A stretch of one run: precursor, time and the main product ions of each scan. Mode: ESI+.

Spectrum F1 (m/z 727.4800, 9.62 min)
{108.087 [7] 117.094 [5] 157.123 [7] 725.507 [28] 725.835 [33] 727.480 [100]}

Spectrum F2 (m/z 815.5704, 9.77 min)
{117.091 [2] 157.104 [1] 175.138 [2] 186.128 [2] 190.908 [1] 215.149 [1] 233.177 [1] 331.218 [1] 337.111 [1] 389.254 [1] 447.304 [3] 496.344 [1] 505.349 [1] 563.392 [1] 564.393 [1] 621.420 [2] 679.467 [2] 680.477 [1] 737.510 [2] 815.568 [100]}

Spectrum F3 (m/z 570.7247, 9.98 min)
{174.075 [6] 232.116 [4] 262.137 [5] 307.113 [4] 337.108 [3] 429.289 [3] 570.723 [100]}

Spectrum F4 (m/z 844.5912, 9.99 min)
{117.089 [2] 157.108 [2] 244.172 [1] 337.110 [3] 389.262 [1] 447.294 [2] 505.348 [1] 563.375 [3] 621.426 [3] 679.471 [2] 795.555 [1] 844.590 [100]}

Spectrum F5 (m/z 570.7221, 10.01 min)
{155.077 [6] 174.076 [6] 175.070 [5] 203.096 [5] 232.115 [8] 251.060 [3] 307.113 [5] 367.152 [4] 389.259 [4] 570.722 [100]}

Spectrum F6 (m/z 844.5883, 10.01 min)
{117.091 [2] 157.103 [1] 186.126 [2] 337.107 [1] 447.294 [2] 448.302 [1] 505.341 [2] 563.381 [2] 621.430 [2] 679.469 [1] 737.518 [2] 795.553 [1] 844.589 [100]}

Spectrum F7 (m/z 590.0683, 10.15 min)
{447.296 [4] 590.072 [100]}

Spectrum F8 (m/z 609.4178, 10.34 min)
{232.119 [5] 447.298 [3] 563.376 [3] 609.417 [100]}

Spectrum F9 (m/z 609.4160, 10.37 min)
{108.087 [1] 174.076 [2] 203.098 [3] 232.117 [2] 233.185 [2] 249.061 [1] 261.142 [2] 380.249 [2] 409.781 [2] 496.342 [1] 563.383 [2] 609.415 [100]}

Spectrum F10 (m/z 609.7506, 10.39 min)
{117.091 [1] 174.073 [2] 203.093 [1] 204.093 [2] 232.115 [3] 331.214 [1] 380.247 [1] 389.255 [2] 438.288 [1] 447.296 [3] 503.326 [1] 505.334 [1] 563.372 [1] 609.752 [100]}

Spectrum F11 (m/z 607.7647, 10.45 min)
{115.075 [42] 155.079 [59] 174.075 [100] 175.070 [41] 175.130 [39] 203.095 [62] 204.091 [41] 232.115 [45] 261.137 [50] 290.156 [74] 307.094 [36] 380.249 [66] 380.759 [38] 389.257 [69] 409.269 [44] 438.283 [36] 447.298 [90] 448.294 [40] 467.825 [36] 505.339 [59] 563.383 [74] 597.319 [49]}

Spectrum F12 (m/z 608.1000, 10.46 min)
{117.089 [40] 155.079 [42] 174.074 [100] 175.072 [46] 175.136 [45] 203.096 [59] 232.119 [31] 233.110 [35] 249.062 [23] 261.111 [29] 261.139 [25] 307.100 [32] 389.255 [51] 390.263 [23] 409.267 [38] 423.198 [26] 447.291 [37] 505.342 [48] 563.381 [42]}

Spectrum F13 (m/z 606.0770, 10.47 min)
{117.091 [95] 157.104 [64] 174.073 [55] 203.096 [56] 232.117 [53] 261.132 [48] 313.204 [66] 371.244 [53] 380.755 [50] 389.253 [100] 390.258 [55] 409.274 [59] 409.768 [47] 438.292 [64] 438.792 [55] 447.293 [53] 448.303 [58] 467.804 [50] 496.336 [49] 496.839 [51] 505.338 [95] 563.378 [58]}

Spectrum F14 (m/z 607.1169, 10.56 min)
{87.042 [52] 99.081 [33] 115.077 [65] 117.092 [100] 137.105 [42] 155.082 [42] 175.137 [59] 233.174 [29] 389.250 [36]}

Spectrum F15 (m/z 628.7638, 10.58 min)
{174.071 [1] 203.094 [2] 233.115 [1] 286.891 [2] 290.160 [1] 331.209 [1] 351.228 [1] 389.258 [1] 438.300 [2] 447.290 [1] 505.342 [2] 628.763 [100]}

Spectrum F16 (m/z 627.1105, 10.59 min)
{117.090 [5] 155.080 [7] 157.103 [6] 174.075 [10] 203.097 [7] 232.116 [8] 261.135 [8] 365.141 [6] 389.261 [6] 438.794 [6] 447.298 [5] 467.313 [8] 505.332 [8] 513.263 [5] 541.992 [9] 569.315 [6] 621.420 [8] 623.034 [15] 624.038 [100] 624.386 [12] 625.044 [17] 625.399 [5]}

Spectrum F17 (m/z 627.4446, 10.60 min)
{115.076 [8] 155.081 [7] 174.071 [12] 175.075 [7] 175.134 [5] 232.114 [8] 290.153 [5] 389.258 [6] 409.269 [7] 447.302 [11] 448.305 [5] 467.307 [5] 505.338 [8] 513.259 [8] 542.015 [11] 563.383 [13] 621.417 [9] 622.421 [5] 624.039 [100] 624.367 [8] 625.038 [13] 625.326 [5]}

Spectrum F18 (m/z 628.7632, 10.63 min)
{117.092 [1] 174.074 [1] 175.135 [1] 176.072 [1] 203.093 [2] 232.117 [2] 331.216 [1] 371.243 [1] 380.251 [1] 389.251 [2] 390.260 [1] 409.271 [1] 438.296 [2] 438.794 [1] 447.294 [2] 496.334 [1] 505.344 [1] 525.356 [1] 563.378 [2] 621.424 [2] 622.423 [1] 628.764 [100]}

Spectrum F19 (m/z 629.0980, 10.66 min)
{117.092 [1] 174.074 [2] 175.074 [1] 175.136 [1] 186.127 [1] 203.097 [1] 232.117 [2] 233.113 [1] 286.891 [1] 389.261 [2] 409.266 [1] 438.291 [2] 447.301 [2] 448.304 [1] 467.316 [1] 496.832 [1] 505.331 [1] 525.859 [1] 563.378 [2] 621.425 [2] 622.432 [1] 629.099 [100]}

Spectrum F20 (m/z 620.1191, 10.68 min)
{117.091 [5] 289.947 [5] 331.958 [9] 351.963 [8] 353.958 [5] 380.249 [6] 389.258 [7] 393.974 [18] 409.274 [9] 413.981 [14] 415.973 [15] 438.291 [7] 447.295 [8] 455.993 [19] 457.987 [5] 467.316 [6] 475.998 [23] 477.995 [40] 505.342 [5] 540.010 [100] 541.011 [12] 558.021 [31]}

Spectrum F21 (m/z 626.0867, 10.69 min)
{117.091 [2] 174.074 [1] 389.261 [3] 438.291 [2] 447.301 [2] 456.996 [2] 467.313 [2] 477.001 [2] 477.995 [2] 478.998 [2] 496.831 [2] 505.343 [2] 540.012 [3] 541.012 [10] 559.022 [4] 621.428 [2] 622.033 [7] 622.917 [2] 623.036 [100] 623.383 [4] 624.040 [19] 624.387 [2]}

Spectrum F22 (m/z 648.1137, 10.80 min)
{155.081 [2] 203.088 [2] 233.112 [2] 261.133 [2] 337.108 [32] 338.109 [3] 389.258 [1] 409.272 [3] 437.790 [2] 438.295 [2] 447.297 [3] 467.326 [2] 505.339 [2] 563.384 [2] 621.425 [4] 648.110 [100]}

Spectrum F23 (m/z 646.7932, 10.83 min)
{115.072 [14] 117.092 [19] 174.073 [20] 203.096 [12] 232.118 [15] 261.136 [13] 313.200 [19] 337.109 [100] 380.250 [22] 389.256 [16] 409.268 [22] 438.288 [24] 445.270 [13] 447.296 [16] 448.299 [19] 467.313 [25] 496.334 [19] 496.840 [12] 505.337 [25] 554.367 [12] 563.379 [25] 621.424 [15]}

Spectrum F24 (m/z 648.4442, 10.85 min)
{117.090 [1] 174.075 [1] 175.073 [1] 175.136 [1] 203.096 [2] 337.107 [14] 338.112 [2] 351.226 [1] 371.247 [1] 380.251 [2] 409.270 [3] 438.291 [2] 438.790 [1] 447.291 [2] 467.312 [2] 467.816 [1] 496.337 [2] 505.340 [2] 563.378 [2] 621.416 [2] 622.427 [1] 648.445 [100]}

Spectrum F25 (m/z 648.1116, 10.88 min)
{117.090 [1] 157.104 [1] 174.074 [1] 203.096 [1] 233.182 [1] 313.202 [2] 337.107 [8] 338.110 [1] 351.228 [2] 380.253 [3] 389.253 [1] 409.268 [2] 438.290 [3] 447.295 [3] 467.312 [2] 467.817 [2] 496.325 [1] 505.335 [3] 525.358 [1] 563.382 [2] 621.423 [3] 648.111 [100]}

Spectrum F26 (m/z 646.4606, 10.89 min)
{117.093 [46] 174.074 [41] 186.125 [42] 203.098 [25] 233.180 [27] 337.109 [100] 351.227 [39] 380.250 [36] 389.251 [46] 409.269 [47] 409.774 [23] 438.288 [42] 438.794 [28] 447.298 [67] 467.316 [54] 467.808 [25] 496.332 [31] 505.342 [47] 525.353 [26] 563.383 [35] 621.418 [38] 622.427 [26]}

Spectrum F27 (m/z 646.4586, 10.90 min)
{117.091 [54] 174.074 [49] 232.116 [42] 249.068 [36] 313.206 [39] 337.107 [83] 371.245 [48] 380.249 [84] 380.752 [40] 389.251 [65] 409.272 [80] 438.287 [48] 438.795 [48] 447.296 [100] 467.312 [69] 496.332 [55] 505.337 [96] 525.354 [45] 554.370 [52] 563.375 [78] 621.422 [100] 622.423 [44]}

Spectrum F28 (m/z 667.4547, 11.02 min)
{380.248 [4] 387.231 [3] 389.253 [5] 409.272 [5] 447.301 [5] 563.381 [5] 622.421 [3] 664.470 [3] 667.458 [100]}

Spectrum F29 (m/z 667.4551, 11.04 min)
{286.887 [2] 351.231 [2] 380.248 [3] 409.269 [3] 438.284 [2] 447.302 [2] 467.314 [4] 496.330 [2] 496.839 [2] 561.363 [2] 667.458 [100]}

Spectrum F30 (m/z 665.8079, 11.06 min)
{117.088 [36] 175.134 [42] 186.125 [38] 232.116 [47] 249.066 [35] 371.245 [34] 389.255 [62] 409.274 [78] 438.290 [76] 439.303 [30] 447.301 [88] 467.308 [55] 467.811 [49] 496.325 [61] 505.337 [77] 525.357 [32] 554.380 [30] 583.903 [32] 621.426 [100] 663.469 [73]}

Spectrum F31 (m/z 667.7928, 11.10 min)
{117.092 [2] 175.136 [1] 351.229 [1] 380.246 [2] 380.751 [1] 400.266 [1] 409.271 [2] 438.292 [2] 438.794 [1] 447.296 [3] 467.309 [2] 467.813 [1] 496.333 [3] 496.832 [1] 505.345 [2] 525.360 [1] 561.360 [1] 563.376 [2] 583.399 [1] 621.424 [3] 622.409 [1] 667.791 [100]}

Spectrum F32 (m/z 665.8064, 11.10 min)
{117.089 [52] 174.070 [37] 175.134 [36] 233.177 [45] 351.225 [29] 371.240 [45] 380.242 [66] 380.756 [33] 389.257 [73] 409.270 [58] 409.770 [39] 429.795 [28] 438.293 [90] 447.294 [82] 467.312 [96] 496.837 [49] 505.339 [92] 563.380 [55] 564.383 [28] 621.423 [100] 622.412 [28] 663.475 [45]}

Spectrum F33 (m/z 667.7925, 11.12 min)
{117.092 [1] 157.105 [1] 174.072 [1] 175.131 [1] 380.247 [2] 389.252 [3] 409.273 [2] 409.773 [1] 438.291 [4] 438.792 [1] 447.296 [2] 467.309 [3] 496.336 [2] 496.836 [1] 505.342 [2] 506.343 [1] 525.358 [1] 563.377 [2] 564.385 [1] 621.423 [3] 622.427 [1] 667.792 [100]}

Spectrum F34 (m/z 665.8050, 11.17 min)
{117.091 [53] 174.073 [32] 175.133 [34] 313.198 [52] 351.229 [36] 371.246 [43] 380.250 [62] 380.756 [37] 389.249 [68] 409.269 [92] 409.774 [42] 438.290 [77] 438.798 [52] 447.293 [100] 467.311 [75] 467.819 [44] 496.332 [74] 496.840 [39] 505.336 [73] 525.355 [55] 563.378 [84] 621.426 [86]}

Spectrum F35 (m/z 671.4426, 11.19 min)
{174.076 [1] 249.068 [2] 286.887 [2] 307.106 [1] 365.143 [2] 447.300 [1] 481.232 [1] 621.422 [2] 667.456 [6] 667.686 [2] 667.792 [82] 667.938 [1] 668.014 [2] 668.124 [100] 668.459 [71] 668.794 [25] 669.129 [7] 669.437 [3] 669.935 [1]}

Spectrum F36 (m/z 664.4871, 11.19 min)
{117.090 [34] 203.096 [27] 331.213 [46] 351.228 [63] 380.247 [97] 380.753 [28] 389.252 [95] 409.270 [85] 409.773 [71] 438.291 [86] 438.795 [54] 447.296 [100] 467.311 [76] 467.816 [49] 496.332 [65] 496.831 [65] 505.337 [68] 525.356 [27] 525.856 [27] 554.374 [39] 563.380 [55] 621.423 [60]}

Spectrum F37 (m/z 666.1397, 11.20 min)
{117.091 [44] 174.073 [26] 186.126 [37] 331.212 [38] 371.245 [34] 380.246 [59] 380.747 [27] 389.251 [49] 409.270 [100] 409.772 [41] 438.293 [67] 438.794 [35] 447.296 [79] 467.313 [58] 467.812 [29] 496.332 [45] 505.337 [81] 506.355 [27] 525.358 [28] 525.849 [28] 563.379 [57] 621.420 [66]}

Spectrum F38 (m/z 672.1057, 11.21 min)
{174.071 [3] 203.098 [5] 232.115 [3] 249.068 [3] 268.878 [3] 286.885 [3] 307.107 [5] 347.147 [3] 389.250 [3] 423.196 [4] 481.231 [3] 539.266 [4] 621.427 [9] 667.790 [8] 668.126 [22] 668.461 [100] 668.794 [52] 669.131 [26] 669.448 [8] 669.803 [3] 669.939 [7] 670.453 [5]}

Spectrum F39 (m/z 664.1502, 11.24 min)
{117.091 [42] 157.102 [34] 175.134 [38] 342.220 [38] 351.228 [44] 351.728 [39] 380.252 [70] 380.748 [64] 389.253 [89] 409.268 [86] 409.774 [45] 438.294 [98] 438.792 [49] 447.295 [82] 467.309 [100] 467.816 [68] 496.335 [68] 496.833 [58] 505.337 [81] 525.358 [54] 563.380 [49] 621.424 [51]}

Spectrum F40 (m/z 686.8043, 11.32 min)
{117.092 [3] 313.204 [2] 337.110 [4] 351.224 [2] 380.247 [4] 380.757 [2] 409.280 [3] 409.772 [2] 438.286 [3] 438.794 [3] 447.303 [3] 467.287 [2] 525.856 [2] 554.380 [2] 563.386 [3] 621.426 [3] 622.424 [3] 679.462 [3] 686.802 [100]}

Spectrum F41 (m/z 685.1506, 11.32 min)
{115.074 [57] 157.102 [56] 157.125 [43] 175.136 [44] 233.171 [47] 273.187 [53] 337.104 [75] 389.258 [72] 409.266 [88] 438.297 [72] 438.796 [62] 447.292 [73] 505.339 [90] 525.343 [61] 563.378 [100] 583.393 [68] 621.415 [88] 679.470 [47] 680.468 [56]}

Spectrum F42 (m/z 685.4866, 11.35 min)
{99.081 [27] 175.137 [32] 186.128 [30] 337.106 [65] 351.230 [32] 371.238 [27] 380.746 [31] 389.256 [58] 409.268 [85] 438.290 [100] 447.292 [93] 467.314 [44] 496.335 [83] 496.829 [40] 505.332 [60] 525.362 [58] 525.854 [45] 554.875 [32] 563.364 [27] 583.396 [33] 621.436 [53] 679.461 [62]}

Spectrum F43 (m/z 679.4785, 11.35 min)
{117.091 [8] 337.108 [52] 338.110 [12] 365.138 [100] 366.144 [25] 380.248 [6] 389.250 [10] 409.275 [13] 409.764 [9] 438.286 [13] 438.790 [8] 447.296 [9] 467.309 [9] 467.814 [10] 496.332 [13] 505.333 [7] 525.850 [8] 554.881 [6] 676.793 [14] 677.128 [10] 677.410 [9] 677.449 [9]}

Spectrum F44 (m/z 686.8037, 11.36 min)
{117.092 [1] 175.135 [2] 313.201 [2] 337.104 [2] 342.222 [1] 351.231 [1] 380.249 [2] 389.251 [2] 409.266 [3] 438.290 [4] 438.796 [1] 467.312 [4] 467.817 [2] 496.334 [3] 496.827 [1] 505.339 [3] 525.352 [2] 525.864 [1] 563.387 [2] 621.424 [3] 679.466 [3] 686.805 [100]}

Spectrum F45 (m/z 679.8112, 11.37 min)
{117.091 [13] 175.133 [8] 331.214 [7] 337.106 [57] 338.109 [17] 365.139 [100] 366.142 [22] 371.241 [8] 380.250 [11] 380.750 [9] 389.256 [15] 409.271 [23] 438.288 [11] 438.795 [8] 447.299 [15] 467.311 [19] 467.820 [10] 496.331 [18] 505.339 [11] 563.386 [8] 583.893 [8] 677.414 [13]}

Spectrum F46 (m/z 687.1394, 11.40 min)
{157.105 [1] 175.135 [1] 313.203 [1] 342.221 [1] 351.226 [1] 380.253 [2] 380.751 [1] 389.252 [3] 409.271 [3] 409.770 [2] 429.287 [1] 438.290 [4] 447.296 [2] 467.314 [4] 467.811 [2] 496.329 [2] 496.834 [2] 505.337 [2] 563.379 [3] 621.425 [2] 679.463 [2] 687.138 [100]}

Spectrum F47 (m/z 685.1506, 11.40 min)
{186.128 [61] 313.202 [36] 371.243 [37] 380.248 [88] 389.253 [63] 409.267 [44] 409.771 [33] 429.287 [34] 438.288 [87] 438.796 [75] 447.292 [89] 467.312 [88] 467.812 [38] 496.332 [88] 496.833 [46] 505.335 [100] 525.354 [59] 525.858 [36] 554.377 [37] 563.378 [55] 621.429 [38] 679.471 [73]}

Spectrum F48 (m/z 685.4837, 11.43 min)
{117.092 [46] 175.131 [52] 186.127 [42] 313.199 [40] 331.210 [39] 351.224 [37] 371.241 [35] 380.250 [51] 380.753 [34] 389.252 [76] 409.267 [74] 438.291 [86] 438.791 [49] 447.293 [100] 467.315 [69] 496.332 [81] 505.344 [72] 525.350 [47] 563.385 [55] 621.424 [69] 622.425 [37] 679.464 [51]}

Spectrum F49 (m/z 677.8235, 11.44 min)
{117.092 [12] 186.124 [8] 313.201 [10] 337.107 [46] 338.114 [11] 365.140 [100] 366.143 [23] 371.244 [11] 380.249 [26] 389.256 [13] 409.270 [28] 438.290 [21] 438.788 [8] 447.300 [19] 467.312 [27] 467.815 [8] 496.336 [20] 496.839 [12] 505.339 [14] 525.352 [15] 554.377 [9] 563.375 [7]}

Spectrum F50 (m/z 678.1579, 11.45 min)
{117.091 [14] 157.104 [14] 233.176 [11] 313.199 [12] 337.106 [57] 338.110 [11] 351.228 [20] 365.137 [100] 366.136 [13] 371.240 [11] 380.247 [20] 389.252 [19] 409.269 [32] 409.772 [12] 438.291 [30] 438.792 [22] 447.294 [27] 467.308 [36] 467.817 [18] 496.331 [40] 505.334 [13] 525.353 [28]}

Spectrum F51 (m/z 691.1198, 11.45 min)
{117.090 [1] 174.076 [2] 175.133 [1] 249.064 [2] 365.139 [2] 447.302 [1] 563.365 [2] 621.427 [2] 679.480 [2] 686.799 [4] 687.141 [19] 687.327 [2] 687.473 [100] 687.650 [2] 687.720 [1] 687.806 [75] 688.142 [37] 688.344 [2] 688.475 [12] 688.814 [3] 689.142 [2]}

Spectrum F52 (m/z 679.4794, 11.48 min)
{117.090 [13] 157.104 [17] 157.124 [10] 337.108 [50] 351.231 [18] 365.139 [100] 366.143 [24] 380.247 [26] 389.255 [20] 409.271 [38] 409.767 [11] 438.287 [37] 438.792 [35] 447.297 [28] 467.312 [37] 467.815 [17] 496.331 [27] 496.839 [14] 505.332 [24] 525.352 [15] 621.426 [17] 677.410 [15]}

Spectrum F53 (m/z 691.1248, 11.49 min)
{174.074 [1] 190.905 [1] 209.032 [1] 247.046 [1] 367.153 [1] 423.192 [2] 481.231 [1] 539.267 [1] 563.375 [2] 621.422 [2] 655.358 [1] 679.464 [2] 686.801 [2] 687.141 [11] 687.238 [1] 687.474 [100] 687.620 [2] 687.808 [86] 688.143 [38] 688.246 [2] 688.477 [13] 688.811 [4]}

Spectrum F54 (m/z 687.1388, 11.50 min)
{186.125 [2] 273.190 [1] 313.202 [1] 351.225 [1] 371.240 [1] 380.247 [2] 389.256 [3] 409.273 [2] 409.767 [1] 438.290 [3] 438.791 [2] 447.294 [3] 467.312 [4] 496.337 [4] 496.831 [1] 505.335 [3] 525.351 [2] 554.372 [1] 563.381 [2] 621.424 [2] 679.464 [3] 687.138 [100]}

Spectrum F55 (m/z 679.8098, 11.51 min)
{117.092 [14] 175.135 [14] 186.125 [17] 337.107 [36] 338.110 [14] 365.138 [100] 366.143 [15] 380.247 [37] 380.751 [13] 389.254 [16] 409.268 [30] 438.291 [32] 438.795 [16] 447.296 [25] 467.309 [38] 467.813 [17] 496.332 [22] 496.833 [14] 525.353 [14] 554.369 [16] 563.372 [16] 677.411 [18]}

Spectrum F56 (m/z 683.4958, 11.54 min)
{117.090 [38] 157.104 [32] 175.134 [36] 313.201 [30] 337.108 [35] 365.141 [31] 366.144 [45] 371.246 [37] 380.250 [71] 380.749 [36] 389.253 [67] 409.267 [69] 438.289 [81] 438.792 [53] 447.296 [86] 467.312 [100] 467.814 [52] 496.332 [65] 505.337 [49] 563.376 [33] 621.422 [45] 679.464 [60]}

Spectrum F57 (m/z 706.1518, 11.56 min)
{365.139 [100] 366.142 [19] 409.269 [6] 438.286 [5] 505.329 [5] 561.377 [6] 687.476 [5] 706.146 [100]}

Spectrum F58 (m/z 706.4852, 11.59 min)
{190.900 [6] 365.137 [63] 366.138 [20] 367.144 [5] 409.264 [6] 438.281 [5] 467.309 [5] 496.832 [7] 505.336 [5] 677.451 [4] 687.470 [4] 706.484 [100]}

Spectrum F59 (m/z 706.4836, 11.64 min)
{117.087 [2] 233.172 [2] 351.224 [2] 365.138 [28] 366.149 [3] 380.251 [3] 389.255 [3] 409.273 [3] 438.294 [3] 438.789 [2] 447.298 [5] 467.314 [4] 467.811 [2] 496.333 [5] 505.338 [3] 524.361 [2] 525.356 [2] 554.371 [2] 563.387 [3] 621.423 [2] 679.468 [5] 706.486 [100]}

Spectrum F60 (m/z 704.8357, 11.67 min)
{157.106 [8] 186.127 [12] 351.227 [9] 365.137 [100] 366.148 [13] 380.250 [12] 389.251 [16] 409.271 [21] 438.290 [31] 447.293 [23] 467.308 [34] 467.824 [9] 496.333 [14] 496.828 [9] 505.337 [17] 525.355 [13] 526.357 [12] 554.876 [15] 563.374 [13] 583.385 [14] 621.423 [18] 679.459 [22]}

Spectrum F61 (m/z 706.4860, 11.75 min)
{117.090 [1] 351.223 [1] 365.138 [8] 366.142 [2] 380.250 [2] 389.252 [2] 409.272 [4] 409.774 [2] 438.292 [3] 438.789 [2] 447.297 [3] 467.314 [3] 467.815 [2] 496.332 [1] 505.338 [2] 525.354 [2] 525.856 [1] 563.379 [2] 621.419 [2] 679.465 [3] 680.460 [1] 706.486 [100]}

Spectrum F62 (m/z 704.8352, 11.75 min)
{175.133 [31] 186.127 [31] 365.138 [100] 380.246 [36] 380.753 [21] 389.255 [39] 409.273 [51] 438.293 [35] 438.790 [51] 447.293 [31] 467.315 [73] 467.816 [28] 496.331 [39] 496.835 [25] 505.341 [31] 525.354 [27] 525.859 [22] 554.373 [20] 563.378 [32] 583.402 [22] 621.421 [45] 679.464 [32]}

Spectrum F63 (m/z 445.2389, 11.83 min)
{179.071 [7] 259.032 [5] 315.097 [6] 389.172 [13] 399.242 [12] 443.336 [100] 445.240 [53]}

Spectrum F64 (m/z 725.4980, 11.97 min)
{380.250 [3] 409.266 [6] 438.284 [6] 467.308 [4] 554.372 [4] 725.495 [100]}

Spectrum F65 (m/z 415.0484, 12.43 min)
{105.033 [34] 106.035 [3] 149.059 [100] 150.064 [8] 150.984 [12] 168.994 [6] 176.999 [3] 194.974 [3] 195.010 [10] 212.986 [12] 220.990 [3] 230.997 [7] 239.002 [21] 240.005 [3] 257.011 [3] 265.015 [3] 266.913 [2] 283.028 [25] 284.027 [2] 326.817 [2] 369.048 [2] 415.050 [2]}

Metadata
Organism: Homo sapiens
MS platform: maXis
Study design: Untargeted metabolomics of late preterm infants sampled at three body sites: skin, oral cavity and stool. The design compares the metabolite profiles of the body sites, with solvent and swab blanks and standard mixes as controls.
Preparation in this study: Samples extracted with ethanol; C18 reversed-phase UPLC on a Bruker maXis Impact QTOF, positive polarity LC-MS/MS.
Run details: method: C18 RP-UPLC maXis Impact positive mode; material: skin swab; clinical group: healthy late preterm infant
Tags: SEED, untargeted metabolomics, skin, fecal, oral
